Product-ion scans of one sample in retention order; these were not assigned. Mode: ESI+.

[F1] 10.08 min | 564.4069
(82.9492 9); (133.0854 13); (234.9234 8); (423.3882 23); (527.0287 10); (561.3307 9); (562.3211 9); (562.3776 24); (562.8614 8); (564.4000 100)

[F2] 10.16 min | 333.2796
(107.0885 6); (109.1030 6); (117.1044 6); (121.0996 12); (135.1189 11); (177.1467 8); (235.1692 8); (250.1917 6); (331.2085 8); (333.2771 100)

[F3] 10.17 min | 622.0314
(101.0979 8); (117.0906 17); (175.1328 16); (268.9236 6); (332.9380 6); (371.2273 8); (477.9841 9); (540.0024 9); (619.3669 15); (622.0287 100)

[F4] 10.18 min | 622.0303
(117.0919 14); (170.0040 5); (254.9315 5); (334.9498 4); (355.1947 9); (357.1954 4); (540.0087 7); (558.0170 7); (619.5536 4); (622.0275 100)

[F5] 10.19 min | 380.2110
(174.9900 27); (189.0047 31); (191.0060 32); (203.0242 35); (337.1654 24); (339.1815 54); (341.1828 26); (357.1917 100); (358.1974 31); (359.1895 32)

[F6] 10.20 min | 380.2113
(171.0000 20); (174.9893 37); (189.0052 41); (199.0280 24); (203.0196 18); (209.0838 22); (339.1804 46); (357.1958 100); (358.1916 21); (359.1906 52)

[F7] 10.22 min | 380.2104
(131.0007 14); (181.0521 17); (189.0047 37); (199.0021 16); (203.0216 32); (339.1855 37); (357.1923 100); (358.1960 17); (359.1908 25); (380.2102 18)

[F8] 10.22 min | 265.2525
(83.0841 8); (166.1692 13); (179.1857 9); (202.8943 9); (206.2027 10); (224.1483 12); (241.9325 9); (247.2370 13); (248.2479 11); (265.2513 100)

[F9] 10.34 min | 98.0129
(79.0171 46); (98.0166 100)

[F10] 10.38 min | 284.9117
(100.0855 41); (171.1367 32); (199.1748 35); (228.8979 59); (232.8692 36); (256.8824 40); (261.9045 100); (263.8968 39); (279.9048 56); (283.1475 34)

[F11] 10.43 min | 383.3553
(81.0730 10); (109.1012 100); (127.1138 16); (159.1207 11); (210.8858 17); (338.3402 28); (356.8140 10); (365.1386 10); (365.3475 16); (367.3671 11)

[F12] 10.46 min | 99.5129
(74.9185 8); (74.9395 10); (88.0066 13); (88.0233 13); (92.9450 6); (94.9441 9); (96.0092 20); (97.0093 100); (98.0069 11)

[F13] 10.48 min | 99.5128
(74.9375 81); (96.0089 57); (96.9961 57); (97.0090 100); (98.0084 75)

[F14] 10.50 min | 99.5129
(79.0151 56); (87.9963 48); (97.0057 100); (97.1108 20)

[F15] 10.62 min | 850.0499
(116.9957 16); (184.0748 25); (247.9272 17); (285.8421 25); (599.5045 18); (661.8014 16); (675.9689 17); (808.0042 100); (808.9942 18); (847.5743 19)

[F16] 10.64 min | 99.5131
(79.0167 10); (88.0047 38); (97.0098 100); (98.0082 14)

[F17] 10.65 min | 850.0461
(184.0712 13); (245.9409 12); (363.2271 11); (543.9641 14); (764.9241 11); (807.9910 100); (808.9911 11); (847.6055 15); (848.4860 13); (850.0528 40)

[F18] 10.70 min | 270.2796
(99.1137 7); (123.1158 9); (173.1207 7); (210.1495 6); (233.2119 8); (238.0003 5); (254.2448 6); (270.2776 100)

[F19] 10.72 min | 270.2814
(83.0866 7); (97.1028 8); (135.0060 7); (186.9465 9); (214.1630 6); (228.2314 11); (229.7778 12); (270.2799 100)

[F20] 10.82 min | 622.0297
(204.0858 5); (264.2772 6); (289.9464 5); (329.9617 6); (355.0974 8); (413.9758 5); (540.0060 13); (558.0172 8); (619.3549 14); (622.0273 100)

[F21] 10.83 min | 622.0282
(182.9697 7); (243.9411 9); (245.9415 6); (352.9347 7); (410.7557 6); (477.9815 9); (540.0073 23); (619.3188 7); (619.3592 17); (622.0276 100)

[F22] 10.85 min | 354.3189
(77.0078 13); (131.0885 17); (238.9156 11); (263.2229 12); (313.2946 25); (314.2904 11); (331.3065 94); (332.3034 28); (349.3185 14); (354.3190 100)

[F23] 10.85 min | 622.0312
(86.0615 3); (229.9221 3); (246.9209 3); (306.9662 3); (475.9838 4); (540.0159 12); (558.0181 5); (618.8703 4); (619.3673 10); (622.0303 100)

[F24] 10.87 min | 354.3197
(77.0054 30); (145.1058 19); (147.0855 23); (231.9083 14); (313.2908 20); (314.2971 14); (331.3044 70); (333.2988 19); (342.1864 13); (354.3183 100)

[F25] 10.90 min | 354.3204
(77.0050 12); (93.0398 12); (95.0189 18); (117.0745 12); (133.9780 10); (135.0839 11); (163.1162 17); (313.2978 12); (331.3059 64); (354.3191 100)

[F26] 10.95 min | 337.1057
(81.0372 10); (190.8940 17); (212.2412 12); (233.1609 12); (295.9083 9); (319.2001 11); (333.7968 13); (335.1982 12); (335.2535 18); (337.1078 100)

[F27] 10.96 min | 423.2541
(174.9907 51); (183.0345 29); (190.9985 31); (203.0198 30); (359.2074 46); (377.2228 100); (379.2196 42); (395.2335 57); (397.2352 35); (400.2405 89)

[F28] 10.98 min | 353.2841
(117.0743 11); (131.0867 12); (147.0838 11); (149.0595 13); (161.0998 11); (245.9080 13); (277.1710 12); (331.3038 84); (349.3175 15); (353.2879 100)

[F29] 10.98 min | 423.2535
(159.0147 22); (174.9874 49); (189.0050 23); (191.0193 25); (359.2106 45); (377.2216 100); (382.2315 26); (395.2318 71); (397.2318 29); (400.2378 44)

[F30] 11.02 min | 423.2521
(173.0122 21); (174.9894 41); (177.0060 18); (203.0225 23); (229.0695 22); (359.2124 39); (377.2196 100); (395.2292 73); (400.2353 31); (401.2367 21)

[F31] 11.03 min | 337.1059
(131.0611 7); (191.1776 8); (230.8801 7); (278.1987 7); (297.8453 5); (298.3132 100); (309.8796 5); (310.8525 7); (335.2170 8); (337.1043 46)

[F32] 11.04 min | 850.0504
(184.0692 34); (255.2215 14); (319.9499 19); (675.9783 19); (805.5180 20); (807.9968 100); (808.9951 24); (846.5582 30); (846.6359 16); (850.0550 65)

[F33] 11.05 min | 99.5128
(88.0037 100); (88.0254 60); (88.0776 39); (97.0072 51)

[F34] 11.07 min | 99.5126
(74.9376 42); (88.0048 42); (88.0223 22); (89.0025 51); (91.0123 27); (97.0090 100); (98.0082 22)

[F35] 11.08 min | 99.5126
(88.0044 37); (89.0041 15); (92.9373 14); (96.9840 9); (97.0105 100)

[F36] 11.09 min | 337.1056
(115.9675 17); (200.8965 18); (218.9673 21); (291.2520 12); (298.3092 100); (299.3122 36); (306.7903 16); (308.8866 18); (335.2592 17); (335.3233 14)

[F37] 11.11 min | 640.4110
(87.0443 19); (162.9079 3); (200.1155 4); (331.2655 3); (555.6517 3); (617.4008 3); (636.8215 3); (637.9278 9); (638.4354 12); (640.4097 100)

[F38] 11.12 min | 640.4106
(87.0447 6); (185.1142 2); (200.1254 4); (203.1266 3); (525.8320 2); (544.9112 2); (591.4157 2); (637.9364 21); (638.4335 12); (640.4119 100)

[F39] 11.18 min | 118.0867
(94.9431 6); (118.0864 100)

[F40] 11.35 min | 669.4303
(87.0417 3); (184.0749 11); (203.1254 3); (229.1558 5); (300.1506 3); (302.8314 3); (646.4075 3); (666.9449 16); (667.4528 9); (669.4304 100)

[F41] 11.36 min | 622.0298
(125.9951 7); (184.0759 6); (246.9181 9); (268.9228 6); (393.9738 6); (451.3692 7); (452.3770 6); (475.9831 7); (619.3673 18); (622.0291 100)

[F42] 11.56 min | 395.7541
(97.1007 16); (115.9635 18); (169.0559 13); (220.1896 17); (285.1247 19); (336.3235 17); (350.8049 14); (357.2057 28); (386.7405 18); (395.7565 100)

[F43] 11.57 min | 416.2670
(395.7541 100); (395.9963 13); (396.2581 45); (396.7507 53); (397.2556 28); (397.7580 15); (404.7607 79); (405.2564 29); (405.7561 34); (406.2540 16)

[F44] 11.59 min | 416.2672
(85.0294 19); (97.0295 16); (395.7549 100); (396.2597 32); (396.7484 43); (397.2521 16); (404.7585 66); (405.2544 30); (405.7540 34); (406.7536 13)

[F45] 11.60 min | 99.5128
(97.0096 74); (99.5130 100)

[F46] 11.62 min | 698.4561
(86.0946 3); (87.0421 5); (125.0005 7); (184.0739 100); (185.0748 7); (200.1267 3); (675.4485 4); (695.9758 12); (696.4797 8); (698.4523 50)

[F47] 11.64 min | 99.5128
(78.9949 28); (88.0039 23); (89.0004 24); (97.0105 100); (98.0066 22)

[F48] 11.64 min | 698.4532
(87.0438 4); (124.9989 4); (184.0745 100); (185.0751 6); (675.4446 2); (692.5552 2); (695.9723 7); (696.4153 2); (696.4673 8); (698.4515 51)

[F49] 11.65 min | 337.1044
(85.1025 72); (88.0776 97); (137.1349 88); (156.1419 59); (181.2356 66); (296.2930 88); (315.8778 100); (318.2307 63); (335.1926 88); (335.3369 69)

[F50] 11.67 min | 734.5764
(124.9997 5); (184.0737 100); (264.2704 10); (554.5089 8); (572.5317 23); (573.5287 8); (590.5571 8); (731.5860 10); (732.5645 6); (734.5728 19)

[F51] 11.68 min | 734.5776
(184.0748 100); (185.0766 9); (282.2813 7); (554.5150 9); (572.5258 17); (590.5609 10); (731.6096 8); (732.5570 9); (732.5917 7); (734.5713 33)

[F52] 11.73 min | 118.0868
(97.0149 13); (118.0863 100)

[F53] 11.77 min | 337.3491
(82.0727 13); (97.1016 9); (109.1004 9); (141.0893 10); (191.0415 8); (203.0459 10); (254.8879 10); (280.9034 10); (303.1999 9); (337.3465 100)

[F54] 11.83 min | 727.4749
(87.0444 9); (184.0730 7); (371.2506 4); (589.5533 8); (704.4720 5); (724.8065 4); (725.0020 22); (725.1459 4); (725.4927 21); (727.4727 100)

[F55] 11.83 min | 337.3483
(95.0864 8); (99.0760 7); (108.9984 8); (111.1137 7); (125.1275 6); (138.1392 7); (199.1016 7); (214.8740 6); (335.3126 6); (337.3496 100)

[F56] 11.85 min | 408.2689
(97.0293 15); (184.0733 13); (387.7558 56); (388.2507 22); (388.7499 33); (396.7619 100); (397.2686 25); (397.7599 21); (398.2592 33); (408.2721 15)

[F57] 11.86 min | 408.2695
(191.0249 19); (214.0331 19); (387.7620 100); (388.2587 35); (388.7485 18); (396.7572 100); (397.2589 35); (397.7589 59); (398.2628 32); (406.3368 22)

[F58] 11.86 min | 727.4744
(87.0429 8); (184.0725 15); (203.1278 4); (589.5549 16); (704.4767 7); (704.9727 9); (724.8085 7); (724.9913 15); (725.4945 23); (727.4725 100)

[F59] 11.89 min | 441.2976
(116.0632 6); (157.0052 8); (175.9149 6); (200.9203 10); (231.1089 9); (284.8125 7); (302.9842 6); (357.7996 7); (439.2450 12); (441.3009 100)

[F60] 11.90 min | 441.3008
(174.0999 8); (184.0744 11); (252.1316 12); (283.3083 8); (301.0208 10); (305.8055 11); (395.2587 10); (420.7487 11); (438.3518 11); (441.2993 100)

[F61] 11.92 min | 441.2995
(186.0347 3); (255.1553 3); (273.9569 7); (302.8120 5); (320.9892 4); (348.2501 5); (394.7725 4); (415.7248 4); (439.2802 5); (441.3023 100)

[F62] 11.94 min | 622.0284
(191.9038 4); (195.9184 5); (196.9726 5); (210.9424 4); (329.9573 4); (331.9507 4); (540.0114 5); (619.3575 18); (620.3750 7); (622.0284 100)

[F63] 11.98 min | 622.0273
(221.9368 6); (331.9585 11); (393.9695 10); (413.9760 9); (540.0049 9); (558.0167 11); (619.3732 36); (620.3351 7); (620.3716 9); (622.0309 100)

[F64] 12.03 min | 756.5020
(86.0984 2); (87.0439 4); (125.0018 5); (146.9832 2); (184.0737 100); (185.0769 4); (733.4930 3); (754.0175 9); (754.5164 8); (756.4931 36)

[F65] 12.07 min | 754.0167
(87.0436 21); (184.0739 100); (203.1319 11); (287.1819 11); (414.2211 10); (710.4893 10); (733.4818 18); (734.5026 10); (751.5360 12); (754.0191 79)

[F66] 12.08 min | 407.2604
(264.2667 14); (386.7525 56); (387.2483 15); (387.7437 19); (388.2474 12); (395.7533 100); (396.2570 23); (396.7532 19); (397.2562 13); (405.1797 11)

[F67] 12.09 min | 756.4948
(87.0450 4); (125.0008 3); (184.0741 100); (185.0744 5); (733.5060 2); (733.9888 4); (734.4975 2); (754.0190 14); (754.5170 13); (756.4922 53)

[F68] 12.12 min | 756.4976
(87.0444 1); (125.0010 5); (166.0629 1); (184.0739 100); (185.0772 4); (697.4775 1); (754.0172 4); (754.5186 4); (756.4939 24)

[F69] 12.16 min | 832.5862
(146.9818 14); (184.0738 100); (185.0771 9); (627.5349 7); (649.5190 12); (650.5139 11); (651.5403 14); (773.5037 8); (775.5129 6); (832.5822 65)

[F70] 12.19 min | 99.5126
(88.0075 13); (96.0080 10); (97.0108 100)

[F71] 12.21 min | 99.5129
(88.0013 22); (92.9456 8); (97.0091 100); (98.0080 61)

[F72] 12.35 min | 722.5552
(184.0737 74); (185.0795 2); (538.5176 3); (539.5323 3); (556.5380 2); (557.5323 4); (719.5704 8); (719.9896 2); (720.5739 4); (722.5541 100)

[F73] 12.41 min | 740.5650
(145.1019 8); (184.0725 35); (185.0801 12); (597.4894 36); (598.4886 20); (736.5740 11); (737.4515 8); (737.4929 18); (738.5115 35); (740.5671 100)

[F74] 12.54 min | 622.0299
(206.9709 7); (289.9392 7); (393.9729 7); (540.0077 14); (573.3657 8); (618.4408 7); (619.3040 7); (619.3721 51); (620.3810 14); (622.0261 100)

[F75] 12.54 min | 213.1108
(129.0676 10); (130.0895 41); (131.0732 12); (139.1375 7); (167.0429 7); (173.9418 11); (213.1098 100)

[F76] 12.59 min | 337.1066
(144.9985 7); (149.1301 9); (167.9254 8); (181.0413 7); (186.1177 12); (204.8847 10); (271.2012 11); (294.0302 9); (312.9741 11); (337.1062 100)

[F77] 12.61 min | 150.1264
(106.0726 3); (124.0838 6); (125.9501 4); (135.1049 7); (139.9724 6); (150.1285 100)

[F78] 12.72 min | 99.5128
(74.9370 63); (88.0043 83); (96.9947 100); (97.0101 51)

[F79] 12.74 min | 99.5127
(97.0118 100); (98.0086 33); (99.5105 14)

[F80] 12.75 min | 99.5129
(83.0845 24); (88.0051 16); (97.0109 100)

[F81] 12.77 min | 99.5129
(88.0078 72); (96.8969 26); (97.0106 100); (98.0069 27)

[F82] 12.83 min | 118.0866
(94.9511 5); (118.0863 100)

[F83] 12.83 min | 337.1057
(85.1021 11); (140.1473 15); (153.0559 9); (194.1925 10); (207.0600 13); (289.1817 10); (298.8611 10); (308.9105 14); (335.1586 12); (337.1075 100)

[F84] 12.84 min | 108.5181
(88.0061 81); (97.0117 58); (106.0168 100)

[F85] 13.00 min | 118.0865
(116.9750 6); (117.9601 5); (117.9813 11); (118.0866 100); (118.1244 3); (118.1560 2)

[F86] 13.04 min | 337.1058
(128.1063 10); (184.1739 10); (211.0029 7); (216.9163 9); (233.2319 8); (261.9893 7); (280.1296 8); (335.2205 12); (335.3055 9); (337.1060 100)

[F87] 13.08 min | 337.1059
(97.1058 6); (159.0342 4); (181.0540 4); (261.1982 5); (264.2550 5); (265.0045 7); (335.1866 9); (335.2188 10); (335.3044 13); (337.1083 100)

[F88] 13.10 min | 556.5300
(264.2712 100); (265.2697 16); (282.2824 64); (300.2902 14); (518.4971 14); (536.5039 41); (538.5234 43); (539.5163 23); (553.3571 14); (556.5266 89)

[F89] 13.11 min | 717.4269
(87.0459 6); (117.0914 5); (125.0006 7); (151.1126 6); (184.0752 35); (193.1564 5); (497.2803 100); (498.2837 30); (499.2842 6); (717.4289 93)

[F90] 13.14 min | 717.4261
(81.0305 13); (87.0453 39); (127.1124 11); (184.0759 100); (319.2148 14); (497.2063 12); (497.2774 56); (498.2952 22); (714.4600 14); (717.4329 68)

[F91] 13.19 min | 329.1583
(158.9659 19); (162.9136 13); (194.8663 16); (240.8783 12); (244.8847 12); (245.8517 14); (253.9100 12); (263.8876 20); (302.1297 12); (329.1600 100)

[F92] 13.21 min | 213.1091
(84.0804 15); (112.1218 4); (116.9708 12); (129.8731 10); (130.0890 26); (153.1321 12); (170.1982 11); (213.1085 100)

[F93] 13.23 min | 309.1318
(80.9461 14); (90.9727 10); (125.0891 7); (133.0847 10); (137.0587 12); (223.1295 13); (240.8980 9); (255.8734 10); (270.2804 16); (309.1353 100)

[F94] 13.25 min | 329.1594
(74.9012 9); (225.1102 9); (258.8854 16); (261.8955 12); (263.8891 25); (281.8995 16); (282.8943 13); (286.9166 9); (326.8748 10); (329.1569 100)

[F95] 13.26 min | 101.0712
(89.0019 6); (101.0715 100)

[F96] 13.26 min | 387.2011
(115.9627 10); (118.9864 10); (216.1388 9); (240.0733 12); (275.2829 10); (283.1530 16); (339.3499 19); (357.2412 10); (385.2574 77); (387.1976 100)

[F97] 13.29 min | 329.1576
(162.9090 10); (261.8981 13); (262.8957 10); (263.8901 16); (264.8913 12); (281.9014 26); (283.8906 8); (284.8126 14); (290.1261 8); (329.1584 100)

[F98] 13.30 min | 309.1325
(114.0895 8); (140.9624 7); (184.8877 11); (269.0030 9); (270.2905 7); (284.9910 10); (307.0786 6); (307.1814 7); (307.2585 8); (309.1341 100)

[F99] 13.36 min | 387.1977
(90.9766 8); (117.9623 8); (157.9763 7); (220.8286 8); (226.0910 7); (258.0463 7); (341.1884 7); (372.2280 8); (385.2614 51); (387.2016 100)

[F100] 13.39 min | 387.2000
(80.9451 12); (127.0792 9); (184.8951 8); (246.9737 7); (320.9776 6); (341.1487 6); (342.2115 6); (351.2309 6); (385.2547 44); (387.2023 100)

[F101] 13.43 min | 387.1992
(184.8933 8); (213.0674 5); (278.8202 5); (320.9437 5); (341.1937 7); (342.1916 8); (385.1858 9); (385.2519 37); (385.2887 20); (387.2001 100)

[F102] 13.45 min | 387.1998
(108.0392 7); (134.9767 6); (227.0645 9); (242.1080 6); (341.2037 14); (366.9924 6); (384.7070 7); (385.2581 45); (385.2879 27); (387.2006 100)

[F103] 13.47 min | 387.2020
(80.9495 7); (121.0911 6); (241.0997 7); (268.3040 8); (341.1936 20); (347.8018 6); (356.0860 7); (385.2553 68); (385.3469 9); (387.2026 100)

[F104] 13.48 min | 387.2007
(80.9456 16); (82.9465 6); (122.9391 5); (249.1422 5); (273.0678 5); (339.3531 13); (385.1077 6); (385.2166 13); (385.2593 46); (387.1992 100)

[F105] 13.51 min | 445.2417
(107.9685 10); (156.0119 9); (168.9958 10); (184.0712 11); (308.9574 9); (399.2324 14); (400.2353 10); (443.2563 11); (443.3333 31); (445.2391 100)

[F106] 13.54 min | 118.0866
(74.9358 3); (118.0874 100)

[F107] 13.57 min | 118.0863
(76.9321 14); (94.9358 6); (97.9558 5); (118.0881 100)

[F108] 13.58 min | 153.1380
(112.0489 6); (124.0874 15); (134.9383 8); (153.1410 100)

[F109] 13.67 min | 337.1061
(89.0672 10); (118.9826 7); (145.0158 7); (150.9725 8); (188.0283 7); (309.7318 10); (315.9334 7); (318.2279 8); (335.2260 7); (337.1059 100)

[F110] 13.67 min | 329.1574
(190.8598 9); (230.8855 15); (234.9173 9); (240.8718 12); (245.8836 16); (256.8967 11); (263.8906 23); (281.9022 11); (286.8973 10); (329.1555 100)

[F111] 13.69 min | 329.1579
(137.0957 46); (146.0800 45); (190.8853 42); (230.8954 99); (235.8945 58); (236.8972 54); (249.8793 46); (263.8978 100); (265.8861 66); (281.9016 45)

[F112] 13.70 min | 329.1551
(158.9640 12); (230.8940 11); (262.8980 12); (263.8909 17); (264.8833 13); (282.9081 14); (283.1537 15); (289.1807 12); (327.2359 12); (329.1569 100)

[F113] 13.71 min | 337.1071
(82.9422 11); (109.0270 9); (143.0854 10); (149.1346 8); (163.0798 11); (231.0329 11); (292.1060 13); (335.1687 12); (335.2097 20); (337.1033 100)

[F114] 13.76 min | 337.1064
(123.0041 12); (123.1141 8); (157.1429 12); (172.9827 8); (174.0156 12); (198.1026 8); (200.9832 9); (229.9341 8); (252.9720 9); (337.1045 100)

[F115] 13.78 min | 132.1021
(86.1014 21); (89.0017 22); (98.0010 21); (101.0937 17); (104.0896 28); (106.0153 18); (109.0118 25); (119.9604 25); (121.9670 73); (132.0996 100)

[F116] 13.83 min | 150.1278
(82.9475 14); (135.1020 4); (140.9753 9); (142.8410 5); (150.1263 100)

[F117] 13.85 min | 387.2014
(80.0570 4); (80.9504 14); (82.9466 9); (260.0681 4); (284.1523 4); (337.6717 4); (341.1902 10); (361.8112 4); (385.2576 49); (387.1989 100)

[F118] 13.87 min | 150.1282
(80.9468 14); (82.9392 8); (91.0528 7); (135.1065 7); (143.9702 5); (150.1266 100)

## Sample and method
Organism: Mus musculus
Mass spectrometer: maXis
Sample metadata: material: fetal intestine; treatment: saline control
Data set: CalTech murine model autism study
Repository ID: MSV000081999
